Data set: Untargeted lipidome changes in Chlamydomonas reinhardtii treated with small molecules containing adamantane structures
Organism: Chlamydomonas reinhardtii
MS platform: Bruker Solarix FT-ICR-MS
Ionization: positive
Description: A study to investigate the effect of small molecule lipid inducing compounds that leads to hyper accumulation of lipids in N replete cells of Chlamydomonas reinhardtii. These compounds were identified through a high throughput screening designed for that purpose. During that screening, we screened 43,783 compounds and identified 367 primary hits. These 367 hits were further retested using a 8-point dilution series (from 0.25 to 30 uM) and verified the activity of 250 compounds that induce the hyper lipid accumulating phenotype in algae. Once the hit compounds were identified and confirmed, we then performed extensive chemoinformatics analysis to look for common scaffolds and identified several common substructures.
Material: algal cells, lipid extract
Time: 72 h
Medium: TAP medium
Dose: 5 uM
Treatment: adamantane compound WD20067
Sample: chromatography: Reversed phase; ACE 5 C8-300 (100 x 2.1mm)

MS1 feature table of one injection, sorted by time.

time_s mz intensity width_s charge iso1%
1593 2203.538 5.1e6 15 1 51
1593 2201.541 4.1e6 16 - -
1593 731.552 4.0e6 22 - -
1593 367.039 3.7e6 25 - -
1593 154.416 3.4e6 38 - -
1593 735.058 3.3e6 9 - -
1593 1526.127 3.0e6 23 1 74
1593 734.945 2.8e6 33 - -
1593 871.509 2.8e6 7 - -
1593 368.316 2.3e6 31 - -
1593 489.707 2.0e6 13 - -
1593 738.554 1.9e6 13 - -
1593 733.881 1.9e6 20 - -
1594 489.468 7.2e6 13 - -
1594 892.702 7.2e6 27 1 70
1594 735.732 5.5e6 23 - -
1594 760.302 5.3e6 15 - -
1594 245.547 4.7e6 21 - -
1594 489.439 4.6e6 15 - -
1594 734.863 4.4e6 32 3 67
1594 734.834 4.4e6 37 - -
1594 1466.972 4.1e6 13 - -
1594 1469.528 3.9e6 7 - -
1594 734.931 3.2e6 30 1 39
1594 489.410 2.7e6 17 - -
1594 1498.091 2.7e6 21 - -
1594 730.557 2.3e6 23 - -
1594 1470.427 2.1e6 13 - -
1594 489.497 2.0e6 14 3 62
1594 245.516 2.0e6 39 - -
1594 367.056 2.0e6 24 - -
1594 489.794 4.7e6 13 - -
1594 489.764 4.2e6 15 - -
1594 489.734 2.7e6 13 - -
1594 761.215 2.7e6 12 - -
1594 735.014 2.6e6 13 - -
1594 734.903 2.6e6 39 - -
1594 761.047 2.2e6 7 - -
1594 154.418 2.0e6 29 - -
1595 183.916 6.9e6 26 - -
1595 735.077 6.8e6 15 - -
1595 735.150 3.9e6 12 - -
1595 368.044 3.4e6 23 - -
1595 1467.085 3.0e6 18 - -
1595 734.987 2.8e6 27 - -
1595 1627.013 2.4e6 19 - -
1595 489.752 2.1e6 17 - -
1596 2202.543 5.7e6 13 - -
1596 1470.890 5.2e6 7 - -
1596 1928.107 4.2e6 5 - -
1596 734.890 2.9e6 37 - -
1596 1469.601 2.6e6 10 - -
1596 1517.080 2.6e6 15 - -
1596 1284.144 1.9e6 27 - -
1596 734.070 6.8e6 34 - -
1596 1940.639 4.6e6 20 - -
1596 154.421 3.7e6 29 - -
1596 735.268 3.2e6 21 - -
1597 1467.401 8.3e6 29 - -
1597 1608.261 4.8e6 23 1 57
1597 737.425 4.2e6 43 - -
1597 733.962 2.5e6 16 - -
1597 735.027 2.1e6 15 1 64
1597 891.715 1.9e6 7 - -
1597 1634.244 1.9e6 13 1 77
1598 734.208 4.6e6 22 - -
1598 736.307 3.8e6 17 - -
1598 154.424 2.9e6 33 - -
1598 1583.180 2.6e6 20 1 104
1598 647.825 2.1e6 7 - -
1598 757.548 4.5e6 49 - -
1598 794.595 3.2e6 22 - -
1598 245.528 2.9e6 48 - -
1598 183.669 2.8e6 6 - -
1598 1557.158 2.4e6 19 - -
1598 1471.988 2.2e6 7 - -
1598 855.712 2.1e6 16 - -
1598 1559.167 2.1e6 10 - -
1599 890.746 5.2e6 27 1 59
1599 1470.360 4.1e6 15 - -
1600 841.681 5.2e6 15 - -
1600 734.001 3.9e6 25 1 62
1600 840.614 3.3e6 15 - -
1600 866.625 3.1e6 26 1 61
1600 734.262 6.4e6 20 - -
1600 841.649 4.5e6 14 - -
1600 763.568 3.9e6 17 - -
1600 1558.162 2.3e6 17 - -
1601 1923.936 2.9e6 7 - -
1602 1469.691 5.9e6 38 - -
1602 1469.469 5.5e6 9 - -
1602 1928.034 4.4e6 27 - -
1602 735.198 3.1e6 13 - -
1602 1494.689 2.4e6 19 - -
1602 840.570 2.2e6 9 - -
1602 841.616 1.8e6 15 - -
1602 734.780 6.4e6 38 - -
1602 1940.596 4.5e6 7 - -
1602 761.656 4.0e6 9 - -
1602 793.683 2.3e6 6 - -
